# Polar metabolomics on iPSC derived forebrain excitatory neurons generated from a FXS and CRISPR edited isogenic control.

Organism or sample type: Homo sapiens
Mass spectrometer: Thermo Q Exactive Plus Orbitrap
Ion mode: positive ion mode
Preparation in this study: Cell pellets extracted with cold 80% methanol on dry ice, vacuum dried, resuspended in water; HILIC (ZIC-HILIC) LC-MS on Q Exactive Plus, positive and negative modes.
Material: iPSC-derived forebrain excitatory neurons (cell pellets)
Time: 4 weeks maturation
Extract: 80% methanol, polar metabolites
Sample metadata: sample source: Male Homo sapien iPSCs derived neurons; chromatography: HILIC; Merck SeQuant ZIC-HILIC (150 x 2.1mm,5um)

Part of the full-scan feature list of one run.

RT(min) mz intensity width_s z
4.61 200.061 4.1e4 9 -
4.61 244.118 4.0e4 25 -
4.61 264.196 3.6e4 16 -
4.61 211.137 3.5e4 16 -
4.64 160.097 1.4e5 26 -
4.64 200.084 1.4e5 7 -
4.64 221.115 9.5e4 17 -
4.64 328.139 8.3e4 25 -
4.64 151.087 8.2e4 132 -
4.64 99.075 6.3e4 96 -
4.64 142.098 5.4e4 106 -
4.64 186.076 3.5e4 10 -
4.66 126.066 3.0e5 71 -
4.66 99.056 2.6e5 208 -
4.66 148.087 1.6e5 137 -
4.66 118.091 1.1e5 29 -
4.66 238.144 9.0e4 41 -
4.66 104.111 9.0e4 30 -
4.66 191.093 8.2e4 93 -
4.66 475.169 6.1e4 19 -
4.66 208.097 4.6e4 22 -
4.66 160.076 3.8e4 19 -
4.66 183.113 3.6e4 23 -
4.66 194.113 3.0e4 12 -
4.68 125.107 2.2e5 118 -
4.68 220.109 1.3e5 17 -
4.68 194.067 9.0e4 32 -
4.68 137.071 7.9e4 93 -
4.68 215.139 7.1e4 30 -
4.68 72.045 6.3e4 64 -
4.68 104.037 4.6e4 20 -
4.68 335.158 4.4e4 13 -
4.68 207.124 4.2e4 6 -
4.68 125.038 3.6e4 12 -
4.68 159.076 3.4e4 9 -
4.71 210.134 4.8e5 17 -
4.71 143.154 2.6e5 29 -
4.71 169.133 8.1e4 22 -
4.71 393.297 7.2e4 41 -
4.71 222.112 5.9e4 16 -
4.71 186.185 5.1e4 14 -
4.71 185.100 4.7e4 17 -
4.71 194.104 4.6e4 13 -
4.71 198.124 4.5e4 19 -
4.71 209.103 4.1e4 7 -
4.71 224.114 4.0e4 7 -
4.73 158.096 2.9e5 194 -
4.73 114.062 7.3e4 7 -
4.73 209.128 5.4e4 110 -
4.73 202.099 5.3e4 10 -
4.73 217.105 5.1e4 12 -
4.73 178.072 4.1e4 10 -
4.73 141.051 3.4e4 10 -
4.76 101.071 2.3e5 98 -
4.76 179.064 1.6e5 275 -
4.76 227.125 1.0e5 10 -
4.76 139.988 1.0e5 123 -
4.76 153.077 8.7e4 25 -
4.76 193.108 8.1e4 88 -
4.76 181.097 5.0e4 32 -
4.76 164.107 3.2e4 7 -
4.78 137.046 4.8e5 17 -
4.78 258.170 1.2e5 13 -
4.78 116.107 9.1e4 153 -
4.78 171.138 5.2e4 71 -
4.78 132.066 5.0e4 23 -
4.78 388.342 4.7e4 33 -
4.80 144.081 3.6e5 4 -
4.80 325.154 1.6e5 9 -
4.80 152.022 1.1e5 12 -
4.80 166.072 9.2e4 9 -
4.80 157.097 8.9e4 100 -
4.80 250.043 6.5e4 9 -
4.80 183.088 4.2e4 14 -
4.83 123.040 2.2e5 133 -
4.83 115.063 2.1e5 13 -
4.83 163.098 1.9e5 110 -
4.83 146.118 1.8e5 30 -
4.83 145.097 1.0e5 188 -
4.83 246.099 7.1e4 25 -
4.83 156.981 6.2e4 109 -
4.83 196.097 6.1e4 61 -
4.83 105.074 4.8e4 68 -
4.83 129.055 4.2e4 9 -
4.85 275.075 1.9e5 20 -
4.85 345.087 1.4e5 22 -
4.85 267.077 1.4e5 20 -
4.85 228.232 1.3e5 199 -
4.85 227.085 1.2e5 26 -
4.85 114.055 8.9e4 64 -
4.88 167.083 3.1e5 4 -
4.88 232.040 1.3e5 16 -
4.88 155.081 1.2e5 19 -
4.88 85.029 1.0e5 12 -
4.88 703.573 8.5e4 7 -
4.88 178.097 7.6e4 17 -
4.90 762.597 1.4e5 22 -
4.90 261.121 1.3e5 62 -
4.90 213.160 8.8e4 189 -
4.90 206.117 8.5e4 90 -
4.90 150.066 7.6e4 90 -
4.90 146.060 7.5e4 13 -
4.92 172.116 3.8e5 89 -
4.92 735.572 2.3e5 26 -
4.92 129.066 1.2e5 142 -
4.92 117.102 1.2e5 75 -
4.95 166.076 4.5e5 13 -
4.95 93.070 3.8e5 14 -
4.95 237.087 2.4e5 16 -
4.95 421.137 2.3e5 27 -
4.95 148.076 2.2e5 9 -
4.95 470.143 1.5e5 19 -
4.95 232.118 9.7e4 39 -
4.95 100.040 7.5e4 35 -
4.97 86.061 4.2e5 32 -
4.97 77.039 2.5e5 9 -
4.97 788.615 1.8e5 17 -
4.97 383.217 1.3e5 36 -
4.97 126.091 1.2e5 23 -
4.97 552.164 1.0e5 11 -
4.97 400.101 8.6e4 17 -
5.00 268.133 4.1e5 16 -
5.00 734.569 4.0e5 20 -
5.00 119.073 3.4e5 13 -
5.00 397.111 2.8e5 20 1
5.00 409.066 2.2e5 13 -
5.00 214.099 2.1e5 26 -
5.00 369.111 2.1e5 14 -
5.00 387.084 1.9e5 11 -
5.00 125.082 1.8e5 194 -
5.00 518.213 1.7e5 16 -
5.00 161.107 1.6e5 14 -
5.00 140.969 1.4e5 9 -
5.00 212.084 1.4e5 27 -
5.00 106.065 1.2e5 17 -
5.00 132.081 1.2e5 23 -
5.00 389.080 1.2e5 9 -
5.00 172.076 1.2e5 13 -
5.00 411.062 1.1e5 10 -
5.00 277.114 7.0e4 17 -
5.02 119.069 4.6e5 17 -
5.02 120.075 4.4e5 13 -
5.02 760.585 3.9e5 23 -
5.02 120.094 3.8e5 10 -
5.02 102.047 3.6e5 14 -
5.02 120.092 3.3e5 10 -
5.02 418.112 3.0e5 22 1
5.02 249.159 1.7e5 23 -
5.02 186.124 1.3e5 75 -
5.02 548.296 1.3e5 16 -
5.02 178.118 9.8e4 19 -
5.02 158.081 9.6e4 58 -
5.02 703.574 9.4e4 10 -
5.02 96.056 8.1e4 7 -
5.02 131.082 6.8e4 29 -
5.04 105.070 3.9e5 23 -
5.04 120.039 2.6e5 14 -
5.04 241.154 2.4e5 49 -
5.04 192.102 2.1e5 22 -
5.04 252.048 1.8e5 29 -
5.04 404.218 1.6e5 19 -
5.04 280.121 1.4e5 23 -
5.04 732.553 1.3e5 16 -
5.04 154.053 1.2e5 27 -
5.04 128.082 1.2e5 81 -
5.04 584.171 1.2e5 19 -
5.04 158.118 1.0e5 10 -
5.04 137.071 9.1e4 32 -
5.04 123.067 8.5e4 68 -
5.07 140.068 4.6e5 17 -
5.07 182.085 3.9e5 27 -
5.07 206.025 3.3e5 13 -
5.07 127.123 3.0e5 7 -
5.07 204.066 2.3e5 7 -
5.07 294.154 2.1e5 17 -
5.07 333.148 1.9e5 16 -
5.07 136.076 1.9e5 38 -
5.07 178.086 1.7e5 10 -
5.07 313.176 1.6e5 33 -
5.07 108.081 1.3e5 10 -
5.07 325.191 1.3e5 13 -
5.07 162.091 1.1e5 17 -
5.07 245.136 9.9e4 13 -
5.07 106.053 8.1e4 163 -
5.07 391.094 7.2e4 14 -
5.09 121.078 4.6e5 10 -
5.09 761.587 2.1e5 20 -
5.09 120.096 1.8e5 16 -
5.09 223.154 6.7e4 29 -
5.09 786.601 5.7e4 10 -
5.09 75.056 4.4e4 25 -
5.12 193.095 2.9e5 22 -
5.12 212.106 1.3e5 33 -
5.12 276.144 1.1e5 12 -
5.12 170.096 8.6e4 32 -
5.12 283.165 5.8e4 25 -
5.12 72.045 5.7e4 26 -
5.14 119.086 1.1e5 35 -
5.14 240.142 8.8e4 29 -
5.14 150.128 7.7e4 16 -
5.14 171.145 5.8e4 6 -
5.14 197.128 5.1e4 16 -
5.14 196.133 4.2e4 20 -
5.16 184.073 3.5e5 29 -
5.16 139.098 3.0e5 16 -
5.16 122.097 1.7e5 43 -
5.16 152.071 1.2e5 32 -
5.16 175.098 1.1e5 182 -
5.16 253.121 1.1e5 22 -
5.16 216.066 9.0e4 20 -
5.16 520.509 8.5e4 32 -
5.16 141.102 7.1e4 27 -
5.16 193.108 6.8e4 27 -
5.16 150.091 5.6e4 20 -
5.16 98.097 5.1e4 16 -
5.16 156.102 5.1e4 12 -
5.19 251.054 1.3e5 33 -
5.19 141.066 1.3e5 26 -
5.19 118.082 8.5e4 9 -
5.19 124.076 8.4e4 27 -
5.19 114.128 8.2e4 29 -
5.19 135.067 7.7e4 23 -
5.19 155.081 6.8e4 26 -
5.19 228.123 6.4e4 9 -
5.19 167.118 6.3e4 23 -
5.19 104.104 6.2e4 19 -
5.19 177.139 5.5e4 20 -
5.19 150.055 5.5e4 26 -
5.19 99.067 5.4e4 26 -
5.19 137.059 4.8e4 19 -
5.19 134.081 4.2e4 16 -
5.19 135.092 4.1e4 16 -
5.19 171.138 4.1e4 17 -
5.19 238.180 3.5e4 16 -
5.21 330.059 5.0e5 16 -
5.21 445.165 4.2e5 32 -
5.21 165.077 7.1e4 29 -
5.21 175.002 6.7e4 17 -
5.21 100.040 5.7e4 25 -
5.21 140.107 4.1e4 17 -
5.24 132.102 4.4e5 7 -
5.24 250.080 3.6e5 15 1
5.24 250.043 1.1e5 10 -
5.24 169.097 8.6e4 27 -
5.24 335.158 5.4e4 16 -
5.24 141.077 5.0e4 19 -
5.24 393.297 5.0e4 20 -
5.24 218.117 4.8e4 7 -
5.24 214.108 3.6e4 17 -
5.26 113.108 3.6e5 169 -
5.26 148.097 1.4e5 66 -
5.26 461.167 8.9e4 14 -
5.26 150.066 7.1e4 30 -
5.26 206.117 5.6e4 20 -
5.26 209.128 4.7e4 26 -
5.26 236.164 4.3e4 17 -
5.26 157.170 4.1e4 10 -
5.26 181.097 4.1e4 13 -
5.26 182.104 3.9e4 9 -
5.28 266.054 1.0e5 17 -
5.28 117.139 1.0e5 16 -
5.28 153.102 6.7e4 22 -
5.28 178.072 4.6e4 19 -
5.28 101.060 2.9e4 9 -
5.31 128.954 3.4e5 17 -
5.31 118.083 8.8e4 15 -
5.31 455.188 6.1e4 12 -
5.31 177.077 4.2e4 13 -
5.31 184.133 4.1e4 13 -
5.33 217.097 2.6e5 17 -
5.33 405.199 8.4e4 22 -
5.33 141.051 5.4e4 12 -
5.33 212.033 5.0e4 10 -
5.36 120.102 4.8e5 32 -
5.36 228.098 2.2e5 19 -
5.36 262.165 1.4e5 19 -
5.36 244.118 1.0e5 23 -
5.36 114.055 1.0e5 35 -
5.36 71.074 5.4e4 17 -
5.38 279.159 1.7e5 129 -
5.38 132.095 8.1e4 9 -
5.38 319.054 8.1e4 12 -
5.38 164.930 6.4e4 14 -
5.38 118.093 5.5e4 16 -
5.38 238.144 5.3e4 9 -
5.38 112.040 4.5e4 12 -
5.38 189.123 4.3e4 20 -
5.38 180.113 3.5e4 22 -
5.41 102.092 3.8e5 53 -
5.41 144.982 3.7e5 52 -
5.41 157.097 7.6e4 30 -
5.41 84.045 7.2e4 16 -
5.41 217.118 5.8e4 20 -
5.41 226.082 4.2e4 10 -
5.43 130.050 3.2e5 16 -
5.43 470.143 2.3e5 6 -
5.43 169.076 1.8e5 17 -
5.43 176.066 1.6e5 12 -
5.43 209.092 6.9e4 17 -
5.43 284.197 6.8e4 27 -
5.43 133.098 6.4e4 9 -
5.43 228.123 5.2e4 9 -
5.45 107.967 1.7e5 9 -
5.45 217.154 1.2e5 14 -
5.45 89.108 7.6e4 26 -
5.45 212.087 7.3e4 12 -
5.45 132.109 6.1e4 7 -
5.45 190.134 3.4e4 14 -
5.48 132.107 2.0e5 12 -
5.48 221.092 1.6e5 12 -
5.48 370.233 1.2e5 14 -
5.48 164.067 1.1e5 25 -
5.48 123.092 5.7e4 29 -
5.48 87.094 5.5e4 7 -
5.48 250.093 5.0e4 23 -
5.50 126.103 1.2e5 30 -
5.50 232.108 6.7e4 27 -
5.50 194.048 6.5e4 7 -
5.50 99.075 5.3e4 29 -
5.50 83.086 5.1e4 19 -
5.50 201.160 4.8e4 22 -
5.50 112.076 4.8e4 25 -
5.50 183.149 4.6e4 20 -
5.53 146.980 4.1e5 12 -
5.53 472.176 3.2e5 7 -
5.53 156.991 2.8e5 6 -
5.53 372.319 2.1e5 35 -
5.53 232.154 2.0e5 6 -
5.53 129.139 1.8e5 19 -
5.53 101.108 1.7e5 32 -
5.53 115.123 1.6e5 36 -
5.53 158.986 1.5e5 6 -
5.53 203.081 6.4e4 9 -
5.53 111.044 6.1e4 10 -
5.53 133.108 5.8e4 10 -
5.55 710.274 3.0e5 11 -
5.55 94.066 1.2e5 13 -
5.55 146.060 8.7e4 13 -
5.57 168.077 3.0e5 17 -
5.57 197.999 1.6e5 6 -
5.57 153.085 1.6e5 7 -
5.57 146.081 1.4e5 61 -
5.60 220.069 4.2e5 24 -
5.60 198.102 3.5e5 14 -
5.60 342.169 3.1e5 21 -
5.60 138.066 2.4e5 37 -
5.62 976.385 3.1e5 23 1
5.62 134.071 2.6e5 28 -
5.62 111.069 2.3e5 10 -
5.62 155.118 1.1e5 16 -
5.64 76.076 5.0e5 16 -
5.64 299.043 4.5e5 7 -
5.64 515.161 3.5e5 27 -
5.64 81.045 3.1e5 10 -
5.64 409.211 2.3e5 33 -
5.64 82.052 1.8e5 21 -
5.64 143.082 1.6e5 10 -
5.64 157.134 1.5e5 13 -
5.64 781.248 1.2e5 10 -
5.67 105.045 1.9e5 30 -
5.67 154.097 1.9e5 26 -
5.67 180.073 1.7e5 9 -
5.67 406.167 1.5e5 11 -
5.69 953.400 3.5e5 17 1
5.69 216.087 3.2e5 17 -
5.69 85.029 2.8e5 14 -
5.69 174.128 1.9e5 42 -
5.72 535.120 4.8e5 26 -
5.74 99.091 4.1e5 11 -
5.74 174.149 3.2e5 21 -
5.74 221.095 2.8e5 13 -
5.74 197.997 2.5e5 14 -
5.76 152.037 2.9e5 21 -
5.76 242.098 2.4e5 17 -
5.76 132.114 1.9e5 16 -
5.76 119.300 1.3e5 17 -
5.79 132.109 4.4e5 14 -
5.79 222.116 2.9e5 44 -
5.79 132.116 2.3e5 10 -
5.79 151.097 1.4e5 14 -
5.81 99.091 4.7e5 6 -
5.81 144.102 4.2e5 49 -
5.81 79.042 3.7e5 16 -
5.81 278.065 2.6e5 20 -
5.81 236.083 2.5e5 18 -
5.83 87.094 5.0e5 11 -
5.83 297.159 4.0e5 27 -
5.83 734.276 1.4e5 7 -
5.86 106.087 4.7e5 18 -
5.86 239.160 2.5e5 16 -
5.88 132.121 2.4e5 20 -
5.88 121.084 2.1e5 7 -
5.88 734.569 2.0e5 26 -
5.88 70.066 1.6e5 14 -
5.88 154.097 1.4e5 53 -
5.88 220.133 1.2e5 53 -
5.90 753.250 2.6e5 13 -
5.90 122.097 1.3e5 11 -
5.90 354.169 1.2e5 9 -
5.90 157.134 1.1e5 6 -
